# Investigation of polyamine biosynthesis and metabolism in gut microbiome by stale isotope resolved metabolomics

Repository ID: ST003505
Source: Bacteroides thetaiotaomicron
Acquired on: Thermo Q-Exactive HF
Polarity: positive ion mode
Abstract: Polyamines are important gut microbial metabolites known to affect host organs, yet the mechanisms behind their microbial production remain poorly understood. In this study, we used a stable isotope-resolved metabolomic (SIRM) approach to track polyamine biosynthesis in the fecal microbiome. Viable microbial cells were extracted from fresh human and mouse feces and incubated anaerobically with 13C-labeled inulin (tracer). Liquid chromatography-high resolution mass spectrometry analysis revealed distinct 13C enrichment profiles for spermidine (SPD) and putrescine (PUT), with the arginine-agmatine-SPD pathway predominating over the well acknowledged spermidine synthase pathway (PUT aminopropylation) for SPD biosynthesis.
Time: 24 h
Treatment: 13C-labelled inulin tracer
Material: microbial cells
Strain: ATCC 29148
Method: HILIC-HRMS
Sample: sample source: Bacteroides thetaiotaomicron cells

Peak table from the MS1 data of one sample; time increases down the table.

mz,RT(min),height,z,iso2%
279.1466,6.57,3.9e5,-,-
485.2351,6.57,3.9e5,-,-
199.0713,6.57,3.8e5,-,-
391.2839,6.57,2.9e5,-,-
107.0706,6.60,3.4e5,-,-
362.7083,6.63,7.3e5,-,-
628.3125,6.63,6.0e5,1,-
259.1287,6.63,5.9e5,-,-
205.0823,6.63,5.8e5,-,-
118.0817,6.63,5.5e5,-,-
126.0551,6.63,3.5e5,-,-
327.6916,6.63,3.1e5,-,-
130.0864,6.66,2.4e6,-,-
277.1399,6.67,6.6e5,-,-
239.1389,6.67,5.4e5,-,-
100.0509,6.67,3.4e5,-,-
327.1900,6.69,7.8e5,-,-
294.1811,6.70,1.2e6,-,-
104.0710,6.70,1.0e6,-,-
243.1211,6.70,3.2e5,-,-
571.2650,6.71,5.6e5,1,-
328.1612,6.71,2.5e5,-,-
102.1281,6.72,2.7e6,-,-
227.1389,6.72,5.3e5,-,-
134.0812,6.72,5.0e5,-,-
141.0658,6.72,3.0e5,-,-
118.0892,6.73,2.3e6,-,-
112.0508,6.73,8.5e5,-,-
118.0815,6.74,1.0e6,-,-
317.1453,6.74,3.9e5,-,-
159.0764,6.75,1.4e6,-,-
193.1315,6.75,3.2e5,-,-
120.0657,6.75,3.2e5,-,-
180.1236,6.77,2.6e5,-,-
322.1871,6.78,9.0e5,1,-
245.1495,6.78,2.8e5,-,-
359.2397,6.79,4.2e5,-,-
227.6547,6.81,7.1e5,2,-
230.6204,6.82,2.3e6,2,-
112.0508,6.82,1.6e6,-,-
